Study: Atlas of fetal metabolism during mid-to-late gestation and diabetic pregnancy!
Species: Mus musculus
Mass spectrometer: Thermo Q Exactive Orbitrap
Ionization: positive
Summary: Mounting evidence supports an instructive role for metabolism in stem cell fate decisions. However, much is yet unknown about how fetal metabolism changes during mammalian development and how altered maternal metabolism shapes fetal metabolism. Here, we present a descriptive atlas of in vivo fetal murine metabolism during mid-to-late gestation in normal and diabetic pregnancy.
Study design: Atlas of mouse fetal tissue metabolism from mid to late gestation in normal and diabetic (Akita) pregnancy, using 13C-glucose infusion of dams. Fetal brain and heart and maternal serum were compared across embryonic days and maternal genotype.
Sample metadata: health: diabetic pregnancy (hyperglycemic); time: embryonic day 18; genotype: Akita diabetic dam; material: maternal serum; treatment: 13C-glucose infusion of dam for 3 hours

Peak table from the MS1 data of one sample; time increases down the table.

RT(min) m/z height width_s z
11.92 428.274 2.8e4 20 -
11.92 402.163 2.5e4 36 -
11.92 311.034 1.9e4 43 -
11.92 190.049 1.3e4 115 -
11.98 257.152 3.0e5 24 1
11.98 267.070 8.4e4 33 -
11.98 361.120 5.2e4 33 1
11.98 147.079 4.0e4 17 -
11.98 383.102 1.8e4 33 -
11.98 279.202 1.8e4 20 -
11.98 169.152 1.5e4 27 -
12.04 246.180 2.0e5 20 1
12.04 147.101 2.0e5 26 -
12.04 147.135 1.4e5 20 -
12.04 147.122 1.2e5 23 1
12.04 130.089 9.8e4 14 -
12.04 207.050 7.4e4 30 -
12.04 130.102 6.9e4 23 -
12.04 130.069 5.5e4 23 -
12.04 340.188 5.2e4 23 -
12.04 204.134 4.6e4 20 -
12.04 293.271 4.2e4 20 -
12.04 74.023 3.9e4 14 -
12.04 447.032 3.5e4 33 -
12.04 130.081 2.9e4 20 -
12.04 130.048 2.4e4 20 -
12.04 213.094 2.4e4 277 -
12.04 353.155 2.2e4 20 -
12.04 511.151 1.3e4 17 -
12.09 84.081 4.0e5 13 1
12.09 337.181 3.3e5 27 1
12.09 129.102 3.3e5 20 1
12.09 185.068 3.2e5 27 1
12.09 194.084 1.9e5 283 -
12.09 359.162 1.3e5 30 1
12.09 609.385 7.3e4 16 -
12.09 483.286 6.2e4 20 -
12.09 435.157 5.8e4 27 -
12.09 463.280 5.3e4 20 -
12.09 413.175 5.1e4 20 -
12.09 112.076 4.5e4 20 -
12.09 631.366 4.1e4 20 -
12.09 212.062 4.1e4 40 -
12.09 380.181 3.5e4 23 -
12.09 527.249 3.1e4 27 -
12.09 375.136 2.9e4 27 -
12.09 331.173 2.8e4 16 -
12.09 397.190 2.7e4 23 -
12.09 212.103 2.6e4 80 -
12.09 561.256 2.4e4 20 -
12.09 101.107 2.3e4 20 -
12.09 457.139 2.3e4 30 -
12.09 128.070 2.3e4 57 -
12.09 615.118 1.4e4 26 -
12.09 548.267 1.4e4 23 -
12.15 147.090 3.8e5 16 1
12.15 147.088 3.0e5 13 -
12.15 147.124 2.3e5 26 1
12.15 147.104 2.2e5 23 -
12.15 147.097 2.0e5 20 -
12.15 147.099 1.5e5 23 -
12.15 174.123 1.2e5 16 -
12.15 475.167 8.9e4 23 -
12.15 130.047 6.2e4 16 -
12.15 130.091 4.4e4 23 -
12.15 131.083 3.7e4 16 -
12.15 169.118 3.4e4 30 -
12.15 317.217 3.1e4 30 -
12.15 555.133 3.1e4 23 -
12.15 505.268 3.0e4 23 -
12.15 347.073 2.8e4 33 -
12.15 391.183 2.7e4 20 -
12.15 493.178 2.6e4 16 -
12.15 335.185 2.5e4 23 -
12.15 170.091 2.2e4 23 -
12.15 434.333 2.2e4 112 -
12.15 329.004 2.0e4 391 -
12.15 501.163 1.9e4 20 -
12.15 319.213 1.8e4 13 -
12.15 583.238 1.8e4 17 -
12.15 581.247 1.7e4 23 -
12.15 525.009 1.4e4 30 -
12.15 279.100 1.2e4 312 -
12.20 147.137 1.2e5 16 -
12.20 413.163 4.5e4 30 -
12.20 212.084 3.5e4 270 -
12.20 207.091 3.2e4 33 -
12.20 144.065 2.3e4 353 -
12.20 515.160 2.3e4 23 -
12.20 273.067 2.0e4 30 -
12.20 225.089 1.8e4 30 -
12.20 351.044 1.7e4 30 -
12.20 123.055 1.7e4 385 -
12.26 173.109 4.8e4 30 -
12.26 369.055 4.4e4 37 -
12.26 285.068 1.6e4 37 -
12.26 212.075 1.4e4 16 -
12.26 212.116 1.3e4 16 -
12.26 416.026 1.3e4 36 -
12.31 469.013 2.3e4 40 -
12.31 174.112 1.6e4 253 -
12.31 431.010 1.2e4 13 -
12.31 449.021 1.1e4 30 -
12.36 231.068 4.2e4 19 -
12.36 363.045 2.7e4 23 -
12.36 107.070 1.2e4 253 -
12.42 216.019 1.6e4 13 -
12.47 132.065 1.3e4 253 -
12.47 244.190 9.0e3 240 -
12.53 70.065 6.3e4 13 -
12.53 177.112 1.4e4 249 -
12.53 190.049 1.2e4 250 -
12.53 616.173 1.1e4 72 -
12.58 175.056 4.0e5 13 1
12.58 175.150 1.4e5 20 -
12.58 175.108 1.1e5 24 -
12.58 175.134 7.2e4 17 -
12.58 175.099 7.2e4 24 -
12.58 343.205 3.6e4 20 -
12.58 365.187 2.7e4 20 -
12.58 253.095 2.6e4 27 -
12.58 391.051 2.4e4 24 -
12.58 180.159 2.3e4 283 -
12.58 176.091 2.3e4 176 -
12.58 166.143 2.1e4 263 -
12.58 375.079 1.8e4 20 -
12.58 146.980 1.8e4 305 -
12.58 389.126 1.4e4 17 -
12.58 142.086 1.4e4 243 -
12.58 191.110 1.0e4 191 -
12.58 160.133 9.6e3 243 -
12.58 186.106 9.1e3 198 -
12.64 349.229 4.0e5 14 1
12.64 386.205 3.0e5 20 1
12.64 371.211 2.6e5 14 1
12.64 219.082 2.2e5 20 1
12.64 158.092 1.8e5 24 1
12.64 178.128 1.6e5 27 -
12.64 219.108 1.4e5 20 1
12.64 213.074 7.5e4 20 -
12.64 295.076 6.5e4 24 -
12.64 393.193 5.4e4 17 -
12.64 545.322 4.4e4 14 -
12.64 201.115 4.3e4 20 -
12.64 523.340 4.2e4 14 -
12.64 179.131 4.1e4 20 -
12.64 130.097 3.9e4 27 -
12.64 179.090 3.8e4 20 -
12.64 212.059 3.5e4 126 -
12.64 317.058 3.4e4 20 -
12.64 235.056 3.2e4 20 -
12.64 408.187 2.6e4 20 -
12.64 151.096 2.1e4 311 -
12.64 259.074 2.1e4 20 -
12.64 327.007 2.1e4 318 -
12.64 235.097 2.0e4 17 -
12.64 198.097 2.0e4 58 -
12.64 313.074 1.8e4 20 -
12.64 133.079 1.8e4 263 -
12.64 223.096 1.7e4 90 -
12.64 166.086 1.5e4 40 -
12.64 452.320 1.5e4 241 -
12.64 379.050 1.5e4 20 -
12.64 180.074 1.3e4 17 -
12.64 673.226 1.2e4 58 -
12.64 118.068 1.1e4 249 -
12.64 174.127 1.1e4 246 -
12.64 200.200 1.1e4 155 -
12.64 200.118 1.1e4 13 -
12.64 186.123 9.3e3 17 -
12.64 187.096 8.3e3 142 -
12.70 175.058 4.1e5 17 1
12.70 175.181 1.8e5 30 1
12.70 175.106 6.9e4 20 -
12.70 475.037 2.4e4 24 -
12.70 231.115 1.9e4 381 -
12.70 217.179 1.5e4 315 -
12.70 157.108 1.4e4 24 -
12.70 157.122 1.3e4 253 -
12.70 248.169 1.2e4 113 -
12.70 156.101 1.2e4 246 -
12.70 185.117 1.2e4 233 -
12.70 280.161 1.2e4 249 -
12.70 115.075 1.1e4 246 -
12.70 201.159 9.7e3 246 -
12.70 192.167 9.3e3 167 -
12.76 175.095 2.1e5 24 -
12.76 144.982 4.1e4 321 -
12.76 163.053 1.8e4 144 -
12.76 195.087 1.7e4 246 -
12.76 243.137 1.3e4 24 -
12.76 200.183 8.3e3 243 -
12.92 318.937 2.2e4 146 -
12.92 336.914 1.6e4 14 -
12.92 300.927 1.2e4 66 -
12.92 270.180 8.5e3 13 -
12.98 212.015 3.1e4 90 -
12.98 189.124 3.0e4 17 -
12.98 189.109 1.4e4 21 -
12.98 189.122 1.1e4 17 -
12.98 380.893 1.1e4 59 -
12.98 302.916 9.8e3 94 -
12.98 320.926 7.8e3 59 -
12.98 444.892 7.3e3 45 -
12.98 185.153 7.1e3 206 -
12.98 211.064 7.0e3 73 -
12.98 199.997 6.6e3 178 -
13.04 189.065 5.1e4 17 -
13.04 189.143 3.5e4 21 -
13.04 189.141 2.1e4 21 -
13.04 400.221 1.5e4 17 -
13.04 176.961 1.4e4 187 -
13.04 189.147 1.4e4 54 -
13.04 189.168 1.4e4 17 -
13.04 233.124 1.0e4 14 -
13.04 324.898 9.3e3 108 -
13.04 189.113 8.8e3 38 -
13.04 309.092 8.7e3 24 -
13.04 115.087 7.6e3 150 -
13.10 211.116 7.7e4 21 -
13.10 190.131 7.3e4 21 -
13.10 144.113 3.4e4 21 -
13.10 233.098 1.9e4 21 -
13.10 212.074 1.2e4 31 -
13.10 280.934 1.0e4 82 -
13.10 173.116 8.9e3 213 -
13.10 390.962 8.9e3 105 -
13.10 194.138 7.7e3 209 -
13.10 212.068 7.3e3 77 -
13.10 212.114 7.1e3 38 -
13.10 395.918 7.0e3 125 -
13.10 112.076 6.7e3 21 -
13.15 313.982 3.0e4 136 -
13.15 391.959 2.8e4 122 1
13.15 434.037 8.5e3 122 -
13.15 202.143 6.7e3 209 -
13.15 334.911 5.4e3 31 -
13.15 84.045 4.7e3 21 -
13.21 396.914 2.8e4 139 1
13.21 322.909 2.7e4 146 -
13.21 317.941 8.3e3 84 -
13.21 128.107 8.0e3 206 -
13.21 338.883 6.1e3 77 -
13.21 243.936 5.8e3 45 -
13.21 161.092 4.7e3 24 -
13.27 262.943 8.8e3 59 -
13.32 212.175 3.5e4 31 -
13.32 218.025 7.3e3 94 -
13.32 171.172 6.9e3 84 -
13.32 235.117 6.2e3 182 -
13.32 474.891 5.8e3 35 -
13.32 147.159 5.7e3 21 -
13.32 91.054 5.5e3 21 -
13.32 314.981 5.0e3 25 -
13.39 215.015 1.1e5 125 1
13.39 210.060 2.0e4 172 -
13.39 312.986 8.2e3 105 -
13.39 416.026 7.3e3 55 -
13.39 399.889 7.2e3 154 -
13.39 201.123 5.6e3 206 -
13.39 135.080 5.5e3 101 -
13.39 198.148 5.4e3 175 -
13.39 309.164 5.0e3 18 -
13.39 177.086 5.0e3 60 -
13.44 400.886 2.9e4 157 -
13.44 244.932 1.7e4 138 -
13.44 295.972 1.2e4 118 -
13.44 230.990 1.2e4 108 -
13.44 402.874 1.0e4 59 -
13.44 161.128 9.9e3 108 -
13.44 321.913 8.1e3 136 -
13.44 246.921 7.3e3 101 -
13.44 123.117 6.4e3 203 -
13.44 253.179 5.9e3 203 -
13.44 169.086 5.8e3 25 -
13.44 344.891 5.8e3 45 -
13.44 180.101 5.7e3 87 -
13.44 262.906 5.5e3 28 -
13.50 142.948 9.8e4 213 -
13.50 212.130 3.0e4 18 -
13.56 136.042 1.7e4 146 -
13.56 198.943 1.5e4 167 -
13.56 177.054 6.7e3 206 -
13.56 146.165 5.2e3 18 -
13.62 90.092 9.7e3 223 -
13.62 168.096 4.6e3 32 -
13.62 236.112 4.6e3 60 -
13.68 194.117 6.0e4 315 -
13.68 112.076 5.5e3 161 -
13.68 229.154 5.1e3 172 -
13.74 257.149 1.3e4 149 -
13.74 300.843 1.3e4 17 -
13.74 212.074 1.3e4 35 -
13.74 212.136 1.1e4 182 -
13.74 165.113 5.9e3 108 -
13.74 196.117 4.7e3 42 -
13.80 257.932 4.0e5 21 -
13.80 315.079 1.9e5 84 1
13.80 262.887 1.4e5 21 -
13.80 274.958 1.2e5 21 -
13.80 279.914 8.1e4 21 -
13.80 284.869 6.9e4 21 -
13.80 434.890 6.7e4 14 -
13.80 76.040 5.7e4 171 -
13.80 417.864 3.0e4 17 -
13.80 308.090 2.6e4 129 -
13.80 439.846 2.2e4 17 -
13.80 306.851 2.1e4 17 -
13.80 325.895 2.0e4 21 -
13.80 278.861 1.3e4 17 -
13.80 469.019 1.2e4 14 -
13.80 473.974 9.9e3 14 -
13.80 159.076 9.4e3 219 -
13.80 444.801 8.6e3 14 -
13.80 495.847 8.3e3 14 -
13.80 167.106 7.8e3 209 -
13.80 490.891 7.6e3 14 -
13.80 134.081 6.2e3 91 -
13.80 117.139 5.9e3 154 -
13.86 180.086 2.5e4 236 -
13.86 365.205 7.1e3 206 -
13.86 148.096 7.1e3 206 -
13.91 212.117 1.1e4 32 -
13.91 148.060 8.8e3 199 -
13.91 294.100 7.3e3 21 -
13.91 157.085 7.3e3 206 -
13.91 120.102 6.9e3 129 -
13.91 205.118 4.9e3 53 -
13.97 337.898 2.6e5 17 -
13.97 354.924 1.8e5 21 -
13.97 342.853 7.7e4 21 -
13.97 359.880 7.5e4 21 -
13.97 364.835 6.8e4 17 -
13.97 386.817 1.8e4 17 -
13.97 166.107 1.3e4 256 -
13.97 358.827 8.4e3 14 -
13.97 173.080 8.0e3 213 -
13.97 240.924 5.5e3 70 -
13.97 314.170 5.5e3 18 -
14.03 315.157 2.6e4 153 -
14.03 212.053 1.3e4 147 -
14.03 201.112 7.0e3 192 -
14.03 225.122 5.1e3 38 -
14.03 172.169 4.9e3 74 -
14.08 122.081 4.7e4 216 -
14.08 171.137 1.4e4 119 -
14.08 342.201 1.0e4 115 -
14.08 244.117 7.4e3 172 -
14.08 202.107 6.3e3 203 -
14.08 220.177 4.9e3 35 -
14.08 330.201 4.8e3 49 -
14.08 95.061 4.8e3 70 -
14.15 172.096 1.3e4 259 -
14.15 277.198 1.1e4 253 -
14.15 146.117 6.7e3 213 -
14.15 163.075 5.6e3 42 -
14.15 392.959 5.5e3 21 -
14.15 193.988 5.2e3 45 -
14.15 166.097 5.2e3 80 -
14.15 278.210 4.8e3 94 -
14.20 212.011 3.5e4 80 -
14.20 198.112 6.1e3 140 -
14.20 81.017 5.8e3 189 -
14.20 91.054 5.6e3 80 -
14.20 189.122 5.4e3 59 -
14.20 154.086 5.1e3 21 -
14.20 149.059 5.1e3 35 -
14.20 397.914 4.7e3 38 -
14.26 104.043 6.9e3 94 -
14.26 118.052 6.0e3 143 -
14.26 274.273 5.4e3 49 -
14.33 105.074 2.1e4 209 -
14.33 157.097 8.6e3 213 -
14.33 89.071 6.5e3 179 -
14.33 189.113 4.7e3 21 -
14.33 206.102 4.4e3 41 -
14.38 212.090 7.5e4 38 -
14.38 164.091 1.7e4 249 -
14.38 332.053 9.3e3 174 -
14.38 218.138 7.1e3 209 -
14.38 382.199 6.6e3 101 -
14.38 226.097 6.3e3 209 -
14.38 262.123 5.6e3 76 -
14.38 193.143 4.9e3 45 -
14.38 204.159 4.5e3 28 -
14.44 257.168 7.8e3 206 -
14.44 212.078 7.6e3 115 -
14.44 118.100 6.2e3 213 -
14.44 104.082 6.0e3 129 -
14.44 242.157 5.1e3 164 -
14.44 161.092 5.0e3 73 -
14.49 158.922 1.2e4 192 -
14.49 212.108 1.2e4 233 -
14.49 354.034 9.3e3 199 -
14.49 412.887 5.4e3 41 -
14.49 127.075 4.7e3 35 -
14.49 147.101 4.7e3 35 -
14.55 220.925 3.2e4 192 -
14.55 212.086 3.1e4 236 -
14.55 86.060 1.8e4 283 -
